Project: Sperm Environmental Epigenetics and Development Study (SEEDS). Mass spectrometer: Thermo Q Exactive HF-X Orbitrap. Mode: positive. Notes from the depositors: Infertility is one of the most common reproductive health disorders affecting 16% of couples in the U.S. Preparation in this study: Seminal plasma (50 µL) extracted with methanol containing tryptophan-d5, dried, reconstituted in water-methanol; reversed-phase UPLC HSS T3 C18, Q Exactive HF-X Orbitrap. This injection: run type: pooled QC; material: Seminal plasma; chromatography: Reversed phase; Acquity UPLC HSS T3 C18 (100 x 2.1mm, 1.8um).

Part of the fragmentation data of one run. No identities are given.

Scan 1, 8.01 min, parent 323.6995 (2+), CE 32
Mass	intensity
60.056	5
70.065	13
72.937	4
110.071	14
112.087	8
156.077	10
156.593	14
157.104	4
175.119	20
190.873	9
208.884	13
218.868	15
220.882	5
237.103	4
258.862	5
291.120	5
299.199	8
305.684	8
306.185	7
308.932	15
309.937	7
312.176	23
313.182	4
314.695	100
315.197	32
317.208	5
323.699	23
472.284	5

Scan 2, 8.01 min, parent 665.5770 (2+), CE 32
Mass	intensity
101.071	16
102.055	13
110.072	100
120.081	35
129.102	60
130.050	10
131.119	12
136.076	66
147.078	10
185.166	10
187.109	11
201.124	16
226.121	11
462.298	17
613.318	16
656.817	10
661.324	13
665.583	21
694.844	25
695.334	17
741.372	14
744.390	22
744.892	13
800.927	9
805.877	12
806.393	16
862.428	10
862.931	10

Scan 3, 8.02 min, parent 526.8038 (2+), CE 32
Mass	intensity
84.045	13
84.081	8
86.097	16
98.096	4
101.071	5
110.072	46
112.087	5
115.088	5
129.102	7
158.094	5
175.119	8
197.167	5
201.125	11
222.656	6
287.182	5
314.185	7
314.679	5
351.702	5
461.258	27
461.760	8
509.305	8
517.796	74
518.301	38
522.016	14
522.268	15
522.519	10
526.803	100
550.481	5

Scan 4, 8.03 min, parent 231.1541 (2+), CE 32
Mass	intensity
67.054	5
81.070	8
84.081	21
84.960	11
86.097	5
109.065	6
161.049	5
170.914	5
171.116	5
181.054	12
183.912	6
192.121	5
199.023	9
199.065	41
200.154	5
203.017	6
213.144	16
217.031	16
217.075	100
222.150	26
222.650	7
235.086	23

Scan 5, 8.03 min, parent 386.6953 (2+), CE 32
Mass	intensity
72.080	23
82.928	20
84.044	68
86.096	100
93.070	21
132.102	39
170.120	26
329.876	25

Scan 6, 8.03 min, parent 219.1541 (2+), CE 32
Mass	intensity
71.085	5
84.081	18
84.960	8
99.081	7
130.087	7
131.085	11
133.101	5
139.099	46
139.601	7
147.114	6
153.097	23
156.992	5
159.082	5
161.010	10
173.012	8
173.049	13
175.001	8
187.002	33
190.995	12
191.060	8
201.047	13
201.143	5
205.012	100
206.980	8
210.149	20
210.652	5
219.150	7
260.165	5

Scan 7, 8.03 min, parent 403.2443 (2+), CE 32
Mass	intensity
84.045	5
84.081	47
110.071	11
129.102	22
130.087	8
130.106	2
147.113	7
332.199	3
376.722	6
377.226	2
394.738	4
403.247	100
428.291	9
446.300	22
447.292	3
456.284	4
503.321	2
513.310	4
531.322	7
641.365	3
642.358	2
659.386	3
677.382	3

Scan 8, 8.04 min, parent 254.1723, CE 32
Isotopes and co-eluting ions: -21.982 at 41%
Mass	intensity
63.539	1
63.546	1
84.959	1
240.936	1
254.173	100

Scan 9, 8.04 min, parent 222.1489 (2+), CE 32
Mass	intensity
207.033	6
213.144	4
222.152	4
225.043	100
227.022	10

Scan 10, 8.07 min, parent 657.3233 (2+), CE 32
Mass	intensity
101.072	12
110.072	100
120.081	55
129.102	33
130.050	12
136.076	33
138.056	11
147.077	13
195.087	23
201.122	15
245.075	13
249.100	11
284.134	15
358.162	10
384.216	23
620.802	10
648.339	24
648.816	10
653.071	13
653.327	14
657.330	38
685.326	13
741.870	12
751.365	11
769.358	16
866.407	10
916.940	12
932.433	23

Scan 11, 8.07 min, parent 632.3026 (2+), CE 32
Mass	intensity
101.071	23
102.055	13
110.072	100
119.082	8
120.082	39
129.102	43
130.050	8
136.075	37
171.938	6
175.054	5
181.063	6
185.165	10
195.087	12
201.124	20
226.119	6
243.098	15
267.108	5
271.092	33
272.098	6
302.767	8
381.146	5
384.177	14
432.897	6
462.280	6
544.255	7
628.048	11

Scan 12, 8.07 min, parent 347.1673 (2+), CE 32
Mass	intensity
69.757	5
138.310	6
272.829	6
333.856	7
347.168	100
587.113	6
671.347	21

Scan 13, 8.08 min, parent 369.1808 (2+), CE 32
Mass	intensity
55.459	4
56.994	4
70.758	5
81.070	6
95.086	5
109.102	5
121.017	5
129.103	6
135.116	7
161.134	7
369.186	100
715.370	24

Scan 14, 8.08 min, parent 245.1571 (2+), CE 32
Mass	intensity
70.065	27
81.070	27
85.065	9
87.079	10
109.065	10
112.087	10
114.102	27
120.081	10
145.064	14
145.087	10
171.079	14
175.119	17
183.912	23
185.130	9
187.113	10
194.123	19
199.944	8
207.131	13
214.158	18
215.130	10
217.954	10
218.867	9
227.145	30
231.050	8
236.152	100
236.653	31
245.157	97
260.200	18

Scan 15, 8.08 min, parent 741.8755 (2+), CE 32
Mass	intensity
102.054	8
110.072	100
120.081	27
121.029	7
126.054	18
129.102	42
132.102	12
136.075	24
138.055	13
144.067	10
195.086	12
201.120	6
216.172	9
247.106	9
274.092	15
302.805	9
357.128	6
381.172	7
688.574	11
692.582	10
692.838	11
712.368	9
720.327	12
723.337	14
736.591	8
737.604	9
741.869	28
1362.137	7

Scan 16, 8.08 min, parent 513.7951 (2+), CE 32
Mass	intensity
72.081	3
84.044	6
84.081	34
86.096	8
102.055	12
129.066	5
129.102	55
130.086	9
147.113	8
185.164	2
186.124	5
187.106	2
197.129	11
204.134	27
240.134	11
258.145	3
315.166	9
333.176	6
398.197	3
432.246	6
513.795	100
545.332	6
577.334	4
595.339	5
673.419	3
694.415	2
823.450	2

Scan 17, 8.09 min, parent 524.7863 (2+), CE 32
Mass	intensity
84.044	4
84.081	15
86.096	7
102.055	4
110.071	2
129.066	3
129.102	25
130.086	2
147.114	2
151.085	4
197.129	6
204.135	5
226.116	2
240.134	7
326.133	2
355.161	2
376.148	2
439.224	2
454.236	2
515.777	4
516.286	3
524.787	100
567.313	5
577.335	2
595.339	3
845.423	2
920.459	3
1026.581	3

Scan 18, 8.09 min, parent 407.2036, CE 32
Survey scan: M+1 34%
Mass	intensity
335.242	1
336.246	1
389.191	5
390.291	1
407.204	100

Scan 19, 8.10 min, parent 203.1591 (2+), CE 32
Mass	intensity
84.960	9
112.112	56
129.139	100
188.999	11
194.154	6

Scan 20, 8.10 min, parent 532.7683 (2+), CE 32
Mass	intensity
74.060	8
84.044	15
84.081	29
86.096	16
101.071	3
102.055	3
104.107	5
110.072	28
129.067	3
129.102	10
136.076	19
165.055	5
182.082	6
201.123	3
247.111	3
347.187	4
347.675	7
356.191	4
431.205	3
459.719	3
468.720	20
469.225	5
514.286	3
523.760	18
524.260	17
532.769	100
704.359	3
936.429	5

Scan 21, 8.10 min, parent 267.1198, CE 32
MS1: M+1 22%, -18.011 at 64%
Mass	intensity
81.070	18
114.103	8
193.084	16
267.118	100

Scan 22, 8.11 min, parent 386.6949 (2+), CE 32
Mass	intensity
64.128	9
84.044	31
86.097	100
86.887	9
132.102	46
141.066	13
210.698	10
225.005	10
250.607	13
285.105	10
326.202	19
485.371	11
737.159	11

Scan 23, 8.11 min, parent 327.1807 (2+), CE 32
Mass	intensity
91.054	4
98.984	5
103.055	5
107.049	4
109.063	4
110.071	20
131.048	8
156.077	4
212.143	3
263.165	7
272.170	26
272.669	9
281.175	12
281.678	4
286.169	4
286.665	3
295.174	37
295.672	15
304.178	67
304.680	24
305.186	3
318.176	20
318.678	7
327.181	100
332.226	3
434.262	3

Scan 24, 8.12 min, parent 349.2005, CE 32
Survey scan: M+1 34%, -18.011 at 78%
Mass	intensity
67.054	12
79.054	16
81.070	16
91.054	13
93.070	15
97.065	13
105.070	13
119.086	15
129.070	11
131.086	17
143.085	15
145.101	18
157.102	17
169.101	15
171.118	13
173.097	13
183.117	12
185.097	20
187.110	12
199.112	15
211.112	14
215.106	11
235.141	13
277.158	14
295.169	30
313.179	51
331.191	86
349.199	100

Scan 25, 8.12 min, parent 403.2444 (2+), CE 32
Mass	intensity
56.604	3
84.044	8
84.081	46
110.072	12
129.103	20
130.086	9
147.113	9
195.085	4
214.070	3
216.130	4
302.754	4
318.855	3
322.930	4
365.210	6
376.721	8
396.866	5
403.248	100
428.287	11
446.303	16
531.319	4
641.388	5
723.572	5

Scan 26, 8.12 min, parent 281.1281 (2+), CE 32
Mass	intensity
84.044	20
86.096	13
136.076	15
137.080	7
188.061	5
208.881	5
234.077	5
238.952	6
248.111	9
248.911	4
248.969	7
265.021	5
266.931	4
266.999	6
283.032	14
299.062	100
304.087	5
481.260	19
482.262	7
539.265	82
540.270	15

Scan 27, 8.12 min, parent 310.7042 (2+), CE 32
Mass	intensity
71.085	24
73.954	28
75.438	24
84.081	82
110.070	95
121.118	24
136.501	23
156.075	35
190.875	34
206.870	26
208.884	48
218.871	53
236.873	33
263.904	38
264.873	41
280.088	66
284.172	33
284.881	51
292.693	49
296.914	100
301.701	46
310.701	91

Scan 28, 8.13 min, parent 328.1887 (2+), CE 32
Mass	intensity
85.028	8
98.985	7
107.050	8
107.086	5
110.072	10
119.049	8
123.044	18
125.097	11
147.045	11
149.096	4
165.055	10
268.201	38
269.137	100
269.203	8
273.177	5
282.182	32
282.686	9
296.181	5
305.186	66
305.689	25
315.066	4
336.251	14

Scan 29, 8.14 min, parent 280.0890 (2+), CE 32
Mass	intensity
84.045	45
84.960	3
86.096	21
107.049	9
136.076	27
188.059	6
202.086	4
206.071	17
221.016	3
224.573	18
225.072	4
231.099	5
247.108	21
257.082	3
268.048	5
275.099	5
280.089	100
285.070	3
286.061	11
289.094	10
299.063	4
303.086	7
330.071	5
350.136	7
356.090	6
402.098	4
430.132	3
448.138	9

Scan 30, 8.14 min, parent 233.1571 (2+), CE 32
Mass	intensity
70.065	6
71.086	6
99.080	8
112.086	4
114.103	8
130.099	6
131.086	16
153.102	100
153.604	14
155.039	7
158.094	4
159.081	5
167.100	40
167.600	4
173.049	19
175.119	23
176.103	7
189.018	4
201.043	28
201.098	8
201.148	5
205.012	6
210.154	5
215.146	10
219.023	17
224.153	23
233.159	32
349.223	5

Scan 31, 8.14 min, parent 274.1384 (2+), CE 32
Mass	intensity
60.081	7
85.028	66
113.096	4
215.128	17
274.138	37
525.288	100
526.291	21

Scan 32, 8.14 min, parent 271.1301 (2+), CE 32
Mass	intensity
67.778	1
70.958	1
84.960	1
142.977	1
145.016	1
154.122	2
161.064	3
174.073	2
183.077	2
189.043	2
196.086	2
200.916	1
205.089	2
207.053	1
218.096	1
227.102	5
233.068	5
239.034	3
249.117	13
249.617	2
253.158	2
256.904	2
257.041	3
257.902	1
271.128	100
277.093	3
321.120	2
365.143	1

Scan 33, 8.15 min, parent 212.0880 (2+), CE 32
Mass	intensity
107.086	16
127.957	60
145.967	100
159.014	18
159.982	97
163.977	32
166.087	32
167.074	23
177.994	71
181.087	25
181.917	36
184.148	17
194.075	33
195.077	73
198.987	31
199.029	19
203.085	32

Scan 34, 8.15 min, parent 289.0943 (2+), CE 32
Mass	intensity
69.070	19
84.045	16
84.961	12
91.054	15
109.102	18
154.123	100
202.122	21
228.161	21
236.852	13
242.929	36
246.169	52
266.179	34
271.168	59
280.090	71
280.156	26
280.591	21

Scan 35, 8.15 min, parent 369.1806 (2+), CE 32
Mass	intensity
109.100	3
135.115	2
147.115	4
161.130	2
188.195	2
238.989	2
256.388	2
369.181	100
715.366	18

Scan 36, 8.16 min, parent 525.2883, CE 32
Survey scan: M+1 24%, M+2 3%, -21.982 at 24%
Mass	intensity
86.096	2
110.071	1
525.288	100

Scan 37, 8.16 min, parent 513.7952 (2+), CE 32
Mass	intensity
72.081	8
81.070	17
84.081	15
86.097	31
99.080	10
107.049	9
108.081	27
110.072	55
120.081	9
123.044	8
128.581	8
129.103	17
132.081	8
136.076	21
164.072	8
233.141	9
234.149	11
253.093	7
258.111	7
271.121	11
272.128	16
302.792	8
352.191	17
398.197	100
398.307	8
468.271	19
496.282	23
567.597	8

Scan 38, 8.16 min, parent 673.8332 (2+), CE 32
Mass	intensity
102.055	23
110.071	14
120.081	11
129.102	47
130.050	17
136.076	37
147.077	15
208.108	11
209.092	12
226.120	24
227.066	26
243.143	27
261.121	10
356.109	58
389.211	19
441.199	32
469.193	100
470.196	13
503.253	21
520.254	9
582.277	56
649.295	17
666.321	65
667.325	14
681.344	16
748.362	11
765.389	36
878.475	10

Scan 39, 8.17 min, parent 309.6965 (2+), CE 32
Mass	intensity
72.937	24
84.081	41
110.072	95
129.102	26
137.046	100
143.913	22
156.077	30
190.873	35
206.873	27
208.884	69
218.868	48
236.879	22
238.555	19
249.106	18
250.112	63
254.258	18
262.895	48
284.171	23
294.915	21
299.202	25
300.691	52
301.194	28
309.697	60
317.210	21

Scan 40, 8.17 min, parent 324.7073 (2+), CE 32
Mass	intensity
70.065	17
108.242	8
110.072	26
112.087	13
113.954	8
133.589	11
147.588	21
156.075	8
156.592	14
159.117	8
171.649	8
175.118	14
202.874	7
218.868	8
260.165	8
278.177	12
290.962	7
292.700	31
293.203	13
294.168	16
296.951	8
306.697	79
307.196	29
308.972	8
312.179	13
315.703	100
316.202	38
324.711	67

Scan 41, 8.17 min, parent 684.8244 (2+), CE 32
Mass	intensity
102.055	6
110.072	3
129.103	2
130.050	5
147.076	4
227.066	5
283.099	2
356.108	8
378.090	2
441.194	4
469.193	9
525.239	2
529.276	2
571.792	2
582.275	4
611.792	2
620.797	2
676.312	5
676.812	3
684.826	100
688.303	10
689.300	2
770.346	2
787.371	11
788.381	2
900.455	7
901.458	2
1108.535	4

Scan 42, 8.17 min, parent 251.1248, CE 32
Mass	intensity
84.960	5
98.984	7
131.088	4
142.001	3
163.110	6
174.952	6
176.968	4
188.971	26
192.966	5
205.117	4
206.979	53
218.979	22
220.996	5
236.991	30
251.129	100

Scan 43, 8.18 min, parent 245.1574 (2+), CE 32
Mass	intensity
70.065	43
84.938	12
113.035	32
120.081	49
164.899	15
170.053	22
171.059	52
183.912	100
185.929	20
189.071	15
199.944	38
201.924	23
202.877	16
203.940	15
212.946	24
213.040	24
213.961	34
217.954	62
218.870	37
220.885	25
227.061	17
227.143	26
230.925	13
231.053	47
231.970	29
236.153	19
302.798	17
445.548	12

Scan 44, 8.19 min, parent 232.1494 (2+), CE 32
Mass	intensity
70.065	10
71.086	13
81.034	10
85.029	14
99.081	11
114.103	26
129.070	9
131.085	10
132.079	31
143.071	11
145.085	20
152.095	95
152.596	14
158.095	10
166.092	33
173.050	9
183.912	30
199.943	10
201.044	14
201.921	8
202.141	15
209.147	71
209.647	21
214.143	10
217.954	10
219.025	8
223.145	19
232.151	100

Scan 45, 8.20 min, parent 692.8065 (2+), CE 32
Mass	intensity
101.071	5
102.055	4
110.072	30
112.112	9
120.081	24
129.103	10
129.138	9
136.076	5
196.098	5
201.125	5
207.125	4
233.164	7
267.124	5
329.668	4
381.171	15
381.677	5
437.709	7
487.254	7
562.757	6
611.274	5
620.265	7
628.783	6
670.309	5
683.817	4
684.304	13
684.800	5
692.815	100
909.435	8

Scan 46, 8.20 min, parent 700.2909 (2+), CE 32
Mass	intensity
101.071	47
110.072	56
129.103	23
132.102	40
201.124	100
202.126	13
229.118	18
245.186	21
442.272	18
462.297	37
611.342	13
611.591	14
649.278	17
803.439	13
808.770	12
809.106	34
809.445	29
809.784	16
814.782	13
845.450	14
845.789	19
851.458	26
851.793	75
852.129	77
852.467	46
852.797	23
889.522	12
889.823	13

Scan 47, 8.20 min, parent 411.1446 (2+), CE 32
Mass	intensity
58.932	2
92.479	3
215.253	3
280.152	4
281.711	3
294.172	5
302.808	4
349.171	3
364.245	3
367.085	3
378.264	7
392.242	8
393.240	7
411.144	100
489.582	3
679.345	8
799.291	10

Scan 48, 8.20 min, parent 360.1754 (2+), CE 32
Mass	intensity
84.044	47
88.039	62
110.073	43
198.311	32
232.142	55
315.088	29
315.184	34
342.247	37
697.356	100

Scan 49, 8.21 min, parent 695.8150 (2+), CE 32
Mass	intensity
101.071	5
102.055	4
110.072	36
120.080	6
129.065	4
129.102	28
136.076	18
147.076	4
201.123	6
212.096	4
216.983	4
266.122	4
539.249	4
631.780	5
632.287	4
652.343	4
673.310	5
677.315	4
681.004	5
685.822	7
686.332	10
686.832	8
687.328	5
690.344	5
695.819	100
845.444	4
845.766	6
851.456	5

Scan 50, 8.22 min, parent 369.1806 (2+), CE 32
Mass	intensity
70.874	3
75.510	3
81.070	4
90.036	3
95.086	5
107.086	3
147.117	5
161.132	3
187.776	4
248.260	4
297.184	4
302.750	4
315.193	7
369.179	100
631.514	3
715.358	15

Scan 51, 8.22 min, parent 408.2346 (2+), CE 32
Mass	intensity
84.045	22
86.097	100
101.071	12
129.066	6
132.102	30
171.113	7
198.088	4
228.135	4
230.628	5
245.187	6
286.145	5
443.225	5
460.256	5
571.284	8
